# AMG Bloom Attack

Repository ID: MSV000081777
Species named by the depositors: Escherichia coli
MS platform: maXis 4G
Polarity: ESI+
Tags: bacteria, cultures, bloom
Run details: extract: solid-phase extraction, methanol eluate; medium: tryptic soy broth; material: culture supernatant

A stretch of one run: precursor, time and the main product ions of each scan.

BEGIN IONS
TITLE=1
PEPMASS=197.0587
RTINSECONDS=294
86.068 3
98.023 5
99.030 3
110.032 2
121.021 2
126.056 4
127.038 2
136.910 2
140.930 4
141.127 4
152.965 2
154.019 9
154.913 6
163.006 3
169.074 14
172.901 4
175.879 2
185.042 3
190.920 3
197.060 100
END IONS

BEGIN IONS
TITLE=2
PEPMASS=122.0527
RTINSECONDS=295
105.033 100
106.035 5
122.053 36
END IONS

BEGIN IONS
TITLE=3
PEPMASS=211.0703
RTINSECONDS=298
80.990 2
81.974 2
86.066 18
86.093 3
98.023 5
114.052 3
115.956 2
127.035 1
131.885 2
132.916 1
138.132 1
140.093 2
154.015 3
155.103 6
166.069 2
167.071 2
168.021 1
169.040 2
170.869 2
171.053 2
183.092 4
185.101 2
192.933 1
209.053 2
211.070 100
END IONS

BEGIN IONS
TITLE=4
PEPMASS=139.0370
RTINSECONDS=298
116.932 10
121.036 9
125.997 8
126.926 9
133.957 9
139.038 100
END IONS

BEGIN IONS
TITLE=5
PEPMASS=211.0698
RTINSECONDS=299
86.067 7
98.025 10
138.089 8
143.065 3
148.901 4
150.017 6
151.005 4
154.013 11
155.100 4
168.006 5
168.081 4
169.892 3
169.933 3
182.847 3
185.108 3
194.817 3
197.057 6
211.071 100
END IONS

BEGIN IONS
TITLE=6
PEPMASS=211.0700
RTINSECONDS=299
83.021 2
86.067 14
98.026 5
110.878 2
114.051 3
117.042 3
122.042 4
133.914 3
138.076 6
139.083 4
150.009 4
153.011 5
154.919 2
155.029 4
155.095 4
165.008 3
168.075 2
168.881 2
169.035 2
171.892 2
183.090 14
184.067 2
184.087 3
185.173 3
194.048 7
195.031 2
201.049 4
211.070 100
END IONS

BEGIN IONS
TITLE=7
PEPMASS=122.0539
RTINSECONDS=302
105.032 100
122.053 31
END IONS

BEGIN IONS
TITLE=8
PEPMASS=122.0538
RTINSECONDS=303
79.023 4
105.033 100
106.037 5
122.054 27
END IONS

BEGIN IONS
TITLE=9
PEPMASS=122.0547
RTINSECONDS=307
87.996 4
105.034 100
106.036 7
122.055 16
END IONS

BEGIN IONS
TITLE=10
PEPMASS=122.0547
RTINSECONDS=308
79.029 5
105.034 100
106.034 5
122.055 15
END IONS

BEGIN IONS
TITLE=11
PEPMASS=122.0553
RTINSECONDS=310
105.034 100
122.054 24
END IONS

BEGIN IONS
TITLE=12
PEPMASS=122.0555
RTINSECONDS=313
105.034 100
122.056 31
END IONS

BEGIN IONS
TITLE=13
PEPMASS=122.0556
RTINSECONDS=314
105.035 100
122.057 26
END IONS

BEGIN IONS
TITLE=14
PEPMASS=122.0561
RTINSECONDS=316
79.026 4
105.035 100
106.037 6
122.055 19
END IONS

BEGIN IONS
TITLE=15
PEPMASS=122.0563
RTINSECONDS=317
95.019 4
105.036 100
106.039 8
122.055 32
END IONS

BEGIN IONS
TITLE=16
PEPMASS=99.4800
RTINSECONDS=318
78.995 8
87.975 27
87.994 9
92.918 8
96.979 100
96.994 29
END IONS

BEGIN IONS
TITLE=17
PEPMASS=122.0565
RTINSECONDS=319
105.034 100
106.039 11
122.056 21
END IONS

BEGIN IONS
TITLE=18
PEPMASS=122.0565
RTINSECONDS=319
105.036 100
106.041 5
122.055 20
END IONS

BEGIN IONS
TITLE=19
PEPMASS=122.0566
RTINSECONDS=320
79.027 8
105.036 100
122.056 31
END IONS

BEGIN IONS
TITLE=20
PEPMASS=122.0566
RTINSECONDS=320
105.035 100
106.038 5
122.057 26
END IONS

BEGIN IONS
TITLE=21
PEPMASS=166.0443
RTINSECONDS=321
84.009 8
84.928 13
102.940 10
106.004 9
120.044 20
124.024 8
124.047 100
125.016 7
125.031 7
125.055 12
132.019 9
135.047 7
137.030 9
143.971 10
148.031 13
166.044 37
END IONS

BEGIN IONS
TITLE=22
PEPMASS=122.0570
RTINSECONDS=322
79.027 6
105.036 100
106.040 12
122.057 34
END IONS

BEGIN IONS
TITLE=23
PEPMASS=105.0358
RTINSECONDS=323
79.029 14
95.023 3
103.021 14
105.037 100
END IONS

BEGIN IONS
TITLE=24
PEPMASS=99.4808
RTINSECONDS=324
87.978 29
87.994 22
95.978 29
96.977 100
END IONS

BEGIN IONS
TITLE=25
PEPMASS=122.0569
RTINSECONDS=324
79.026 5
105.035 100
106.040 11
122.059 21
END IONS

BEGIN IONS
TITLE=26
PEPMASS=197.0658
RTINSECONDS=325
98.011 3
98.027 11
99.029 4
116.935 5
122.045 3
124.056 3
126.930 3
133.975 3
141.094 4
142.922 5
151.995 3
154.025 17
169.078 4
172.919 4
173.918 5
176.060 5
197.066 100
END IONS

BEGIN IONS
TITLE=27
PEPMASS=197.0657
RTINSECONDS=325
86.040 11
98.034 8
113.032 7
124.074 6
125.022 8
126.003 5
137.052 7
154.027 19
155.040 10
169.077 6
174.917 10
178.056 7
182.050 6
197.065 100
END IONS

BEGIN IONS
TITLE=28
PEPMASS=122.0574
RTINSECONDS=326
105.036 100
106.043 5
122.056 19
END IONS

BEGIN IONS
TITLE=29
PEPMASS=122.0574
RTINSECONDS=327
79.027 7
103.020 6
105.037 100
106.039 6
122.059 14
END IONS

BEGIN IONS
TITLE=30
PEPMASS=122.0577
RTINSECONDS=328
105.037 100
122.058 26
END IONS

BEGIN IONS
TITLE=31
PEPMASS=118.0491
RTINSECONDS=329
74.913 4
75.914 4
76.909 7
84.979 4
94.897 3
94.915 11
96.976 7
112.923 4
118.050 100
END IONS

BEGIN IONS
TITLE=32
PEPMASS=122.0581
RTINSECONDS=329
105.037 100
106.040 8
122.059 26
END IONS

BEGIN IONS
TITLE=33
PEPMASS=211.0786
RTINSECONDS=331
85.074 2
86.070 11
87.073 3
98.030 6
98.064 2
107.050 2
113.000 2
114.057 2
126.099 3
132.038 2
142.010 3
144.041 4
150.022 2
150.946 2
154.026 6
155.030 2
155.105 2
165.084 3
166.066 2
168.018 2
168.065 4
168.090 2
182.065 2
183.090 7
189.020 2
192.042 3
193.976 7
211.077 100
END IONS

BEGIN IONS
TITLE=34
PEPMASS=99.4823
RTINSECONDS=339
86.978 8
87.977 28
96.980 100
99.485 30
END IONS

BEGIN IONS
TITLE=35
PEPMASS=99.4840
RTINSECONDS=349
77.919 10
78.980 18
87.978 37
96.980 100
97.020 6
97.983 14
END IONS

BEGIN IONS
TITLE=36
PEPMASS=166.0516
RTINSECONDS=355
84.937 20
85.028 8
107.031 9
124.053 100
125.046 12
127.081 5
135.053 16
138.066 9
139.046 11
143.946 14
149.047 18
161.957 11
166.054 100
END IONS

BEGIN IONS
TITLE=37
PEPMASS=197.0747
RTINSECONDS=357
98.032 4
102.917 5
110.024 5
113.040 8
124.077 4
131.965 5
137.051 6
139.039 6
154.035 14
169.084 4
170.089 6
181.035 4
190.941 7
193.904 4
197.075 100
END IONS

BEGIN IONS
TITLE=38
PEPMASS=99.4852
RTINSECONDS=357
78.980 20
87.981 34
88.071 16
89.925 10
96.984 100
97.003 19
END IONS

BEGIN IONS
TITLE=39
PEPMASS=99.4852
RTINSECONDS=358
82.043 5
87.981 24
96.983 100
97.980 11
END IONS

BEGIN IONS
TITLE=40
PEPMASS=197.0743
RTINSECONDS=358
80.925 6
98.033 10
99.024 4
100.049 4
113.040 3
124.007 8
126.039 3
126.943 3
143.944 5
149.917 4
155.884 3
169.086 13
172.929 3
178.027 5
180.052 5
190.830 3
197.073 100
END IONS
